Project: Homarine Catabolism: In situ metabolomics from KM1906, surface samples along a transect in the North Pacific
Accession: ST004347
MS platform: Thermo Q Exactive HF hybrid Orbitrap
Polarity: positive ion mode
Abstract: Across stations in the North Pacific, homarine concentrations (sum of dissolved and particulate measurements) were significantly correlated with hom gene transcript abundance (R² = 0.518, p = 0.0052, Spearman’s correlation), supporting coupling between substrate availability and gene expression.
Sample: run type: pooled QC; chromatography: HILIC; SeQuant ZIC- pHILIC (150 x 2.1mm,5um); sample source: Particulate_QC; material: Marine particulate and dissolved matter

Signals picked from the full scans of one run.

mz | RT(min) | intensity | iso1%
209.084 | 8.37 | 4.8e5 | -
61.040 | 8.40 | 3.7e5 | -
141.031 | 8.42 | 2.9e5 | -
162.112 | 8.43 | 2.2e7 | 8
250.988 | 8.43 | 8.6e6 | 2
276.196 | 8.43 | 8.0e5 | -
174.039 | 8.43 | 5.3e5 | -
122.035 | 8.43 | 4.6e5 | -
141.051 | 8.43 | 3.9e5 | -
177.036 | 8.43 | 3.0e5 | -
221.084 | 8.43 | 2.8e5 | -
197.115 | 8.45 | 5.8e5 | 10
268.014 | 8.45 | 5.5e5 | -
200.112 | 8.46 | 3.0e5 | -
338.342 | 8.48 | 1.3e6 | 24
152.057 | 8.49 | 4.3e7 | 6
155.054 | 8.49 | 2.1e7 | 4
285.145 | 8.49 | 4.8e6 | 15
171.113 | 8.49 | 1.2e6 | -
126.137 | 8.49 | 7.7e5 | -
153.054 | 8.49 | 7.6e5 | -
106.087 | 8.49 | 5.0e5 | -
135.030 | 8.49 | 4.2e5 | -
144.102 | 8.49 | 2.9e5 | -
118.065 | 8.51 | 1.6e6 | -
138.028 | 8.51 | 2.6e5 | -
80.132 | 8.52 | 3.2e5 | -
146.118 | 8.54 | 7.6e5 | 10
236.149 | 8.55 | 1.3e7 | 11
148.097 | 8.55 | 3.5e6 | -
168.069 | 8.55 | 1.0e6 | 7
121.032 | 8.60 | 5.5e7 | 5
122.032 | 8.61 | 4.4e5 | -
165.058 | 8.63 | 4.5e6 | 6
118.065 | 8.63 | 1.4e6 | -
173.092 | 8.63 | 6.6e5 | -
147.047 | 8.64 | 2.0e6 | -
759.014 | 8.66 | 5.5e5 | -
75.056 | 8.67 | 2.9e5 | -
180.102 | 8.69 | 3.2e6 | 12
160.097 | 8.70 | 8.0e6 | 8
755.020 | 8.70 | 4.4e5 | -
189.123 | 8.70 | 3.5e5 | -
143.082 | 8.75 | 1.4e6 | 8
166.086 | 8.75 | 1.3e6 | 10
757.017 | 8.75 | 5.8e5 | -
194.085 | 8.75 | 4.6e5 | -
761.011 | 8.75 | 3.3e5 | -
228.134 | 8.82 | 5.9e5 | -
118.065 | 8.92 | 1.3e6 | -
246.097 | 8.93 | 7.5e5 | 13
198.124 | 8.93 | 5.6e5 | -
178.107 | 9.01 | 6.3e5 | 8
155.081 | 9.02 | 2.5e7 | 8
111.092 | 9.02 | 4.0e5 | -
139.123 | 9.05 | 3.9e5 | -
139.050 | 9.07 | 3.1e5 | -
116.071 | 9.13 | 9.3e6 | 6
70.066 | 9.14 | 1.2e6 | 4
77.110 | 9.14 | 3.7e5 | -
123.041 | 9.16 | 1.5e6 | -
158.118 | 9.16 | 4.2e5 | 10
212.095 | 9.17 | 7.3e6 | 7
123.115 | 9.17 | 3.8e6 | 6
122.108 | 9.17 | 9.3e5 | -
207.069 | 9.19 | 3.7e5 | 10
152.057 | 9.21 | 1.1e6 | -
284.099 | 9.21 | 1.1e6 | 11
145.061 | 9.27 | 4.8e5 | -
153.074 | 9.37 | 2.9e5 | -
144.102 | 9.40 | 8.8e5 | -
152.071 | 9.42 | 3.0e6 | -
303.155 | 9.50 | 2.6e5 | 21
182.081 | 9.51 | 4.7e5 | -
100.076 | 9.51 | 2.7e5 | -
75.056 | 9.51 | 2.6e5 | -
161.063 | 9.54 | 5.7e5 | 11
416.178 | 9.54 | 2.7e5 | -
166.086 | 9.59 | 1.5e6 | 11
272.134 | 9.59 | 4.1e5 | -
143.082 | 9.60 | 2.7e6 | 7
255.107 | 9.60 | 3.0e5 | -
190.107 | 9.62 | 3.4e5 | -
132.102 | 9.65 | 5.1e7 | 6
92.037 | 9.65 | 7.4e5 | -
160.097 | 9.68 | 5.3e5 | 10
92.037 | 9.71 | 7.6e5 | -
168.052 | 9.80 | 3.7e5 | -
135.048 | 9.91 | 3.8e7 | 6
162.113 | 9.91 | 6.8e6 | 8
136.047 | 9.91 | 3.5e5 | -
247.101 | 9.97 | 3.7e5 | -
179.074 | 10.00 | 3.8e6 | 9
271.129 | 10.00 | 6.3e5 | -
246.097 | 10.01 | 2.8e6 | -
160.133 | 10.01 | 7.1e5 | 12
146.118 | 10.04 | 1.2e7 | 8
141.006 | 10.06 | 4.6e5 | -
129.066 | 10.07 | 6.4e6 | 6
83.061 | 10.07 | 1.1e6 | 7
92.037 | 10.07 | 6.7e5 | -
340.123 | 10.13 | 3.0e5 | -
236.149 | 10.16 | 2.9e7 | 11
134.081 | 10.18 | 1.2e6 | -
145.061 | 10.21 | 2.0e6 | 7
134.081 | 10.22 | 1.4e6 | 7
165.058 | 10.31 | 2.8e5 | -
255.108 | 10.33 | 6.7e5 | 14
364.552 | 10.33 | 2.9e5 | -
195.077 | 10.34 | 8.9e5 | 10
131.070 | 10.34 | 2.8e5 | -
272.134 | 10.36 | 1.0e6 | 12
526.557 | 10.36 | 2.9e5 | -
149.063 | 10.37 | 1.1e6 | 8
339.048 | 10.37 | 4.3e5 | -
159.077 | 10.37 | 2.8e5 | -
131.070 | 10.39 | 4.7e5 | -
87.045 | 10.39 | 3.3e5 | -
193.089 | 10.40 | 1.9e6 | 8
169.028 | 10.40 | 5.1e5 | -
344.042 | 10.43 | 3.1e5 | -
312.547 | 10.43 | 3.0e5 | -
549.065 | 10.45 | 4.0e5 | -
165.133 | 10.45 | 3.5e5 | -
365.550 | 10.45 | 3.3e5 | -
473.554 | 10.45 | 2.7e5 | -
148.106 | 10.46 | 1.5e6 | -
664.058 | 10.46 | 3.9e5 | -
60.064 | 10.46 | 3.3e5 | -
392.051 | 10.48 | 2.8e5 | -
329.134 | 10.52 | 1.6e6 | 15
419.552 | 10.54 | 5.5e5 | -
90.056 | 10.54 | 3.3e5 | -
421.549 | 10.54 | 2.7e5 | 43
289.139 | 10.55 | 1.2e6 | 12
156.033 | 10.55 | 5.0e5 | -
181.038 | 10.57 | 5.0e5 | -
472.555 | 10.57 | 3.2e5 | -
176.128 | 10.58 | 4.7e6 | 9
719.058 | 10.58 | 3.8e6 | -
710.071 | 10.58 | 1.4e6 | -
603.066 | 10.58 | 6.9e5 | -
553.558 | 10.58 | 3.2e5 | -
500.054 | 10.58 | 2.6e5 | -
445.055 | 10.60 | 5.6e5 | -
190.107 | 10.66 | 3.5e5 | -
247.058 | 10.72 | 1.5e6 | -
554.057 | 10.73 | 2.3e6 | -
707.076 | 10.73 | 2.2e6 | -
177.044 | 10.73 | 1.5e6 | -
550.063 | 10.73 | 1.3e6 | -
495.063 | 10.73 | 8.7e5 | -
450.048 | 10.73 | 8.4e5 | -
192.123 | 10.73 | 4.8e5 | -
417.555 | 10.73 | 4.7e5 | -
714.566 | 10.73 | 3.7e5 | 67
311.549 | 10.73 | 3.2e5 | -
195.069 | 10.73 | 2.5e5 | -
340.047 | 10.75 | 2.8e6 | -
552.060 | 10.75 | 2.8e6 | -
497.060 | 10.75 | 2.4e6 | -
391.053 | 10.75 | 1.4e6 | -
259.129 | 10.75 | 1.3e6 | 15
347.145 | 10.75 | 1.1e6 | 15
658.067 | 10.75 | 9.2e5 | -
557.053 | 10.75 | 3.3e5 | -
162.076 | 10.75 | 3.3e5 | -
713.567 | 10.75 | 3.2e5 | -
720.056 | 10.75 | 3.0e5 | -
175.108 | 10.76 | 2.8e5 | -
338.050 | 10.78 | 3.7e6 | -
447.052 | 10.78 | 4.9e5 | -
471.557 | 10.78 | 2.7e5 | -
252.144 | 10.80 | 2.7e7 | 11
123.041 | 10.80 | 1.0e6 | -
395.048 | 10.80 | 7.4e5 | -
723.052 | 10.80 | 3.2e5 | -
552.560 | 10.80 | 2.8e5 | -
337.051 | 10.80 | 2.7e5 | -
551.062 | 10.81 | 1.8e6 | -
556.054 | 10.81 | 9.0e5 | -
60.064 | 10.81 | 4.4e5 | -
442.060 | 10.83 | 1.1e6 | -
606.062 | 10.83 | 7.1e5 | -
389.056 | 10.83 | 6.2e5 | -
289.041 | 10.83 | 2.7e5 | -
714.065 | 10.84 | 3.5e6 | -
448.051 | 10.84 | 2.1e6 | -
176.092 | 10.84 | 1.7e6 | 8
179.041 | 10.84 | 1.5e6 | -
342.044 | 10.84 | 1.3e6 | -
503.051 | 10.84 | 1.2e6 | -
287.044 | 10.84 | 8.9e5 | -
662.061 | 10.84 | 8.0e5 | 7
499.057 | 10.87 | 3.3e6 | -
393.050 | 10.87 | 1.5e6 | -
555.056 | 10.87 | 1.4e6 | -
605.063 | 10.87 | 1.3e6 | -
418.553 | 10.87 | 6.7e5 | -
505.048 | 10.87 | 4.0e5 | -
